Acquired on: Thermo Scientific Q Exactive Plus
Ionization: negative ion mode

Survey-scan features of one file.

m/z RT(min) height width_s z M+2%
719.3709 8.66 1.2e5 4 1 10
146.9660 8.67 7.1e5 5 - -
255.1142 8.67 1.1e5 3 1 -
267.1604 8.67 9.9e4 4 1 -
795.4468 8.67 7.5e4 4 1 -
677.2831 8.68 2.9e5 3 1 10
729.3276 8.68 7.0e4 3 1 -
1045.6059 8.69 2.7e5 7 - -
464.2226 8.69 2.4e5 3 1 -
413.2006 8.70 4.8e5 4 1 4
489.1618 8.71 1.3e5 4 1 -
397.2234 8.71 1.1e5 4 1 -
315.1356 8.71 1.1e5 4 - -
443.6587 8.73 2.9e5 7 2 -
1046.6096 8.73 1.4e5 7 - -
365.1970 8.74 7.7e4 4 1 -
888.3764 8.74 7.7e4 7 1 15
466.2348 8.74 2.3e5 3 1 -
969.5507 8.74 1.4e5 7 1 17
155.1079 8.74 1.0e5 3 1 -
380.1465 8.75 3.3e5 3 1 -
343.2128 8.75 2.0e5 19 1 -
377.1721 8.75 9.3e4 4 1 -
1092.6239 8.75 8.7e4 4 1 26
385.1386 8.75 8.4e4 3 1 -
999.5985 8.77 5.5e5 3 1 16
319.1665 8.78 3.6e5 5 1 -
257.1663 8.78 2.4e5 4 1 -
365.1720 8.78 2.2e5 5 1 6
301.1561 8.78 8.9e4 5 1 -
229.0813 8.79 2.5e5 3 2 -
426.1960 8.79 2.1e5 5 1 -
459.1698 8.80 7.7e5 4 1 3
445.1904 8.81 2.4e5 4 1 -
401.2007 8.81 8.8e4 3 1 -
839.4987 8.82 1.2e5 3 1 11
352.1769 8.82 1.0e5 4 1 -
763.4195 8.82 9.6e4 3 1 -
484.2093 8.82 8.9e4 6 1 -
473.2031 8.83 5.0e5 3 1 4
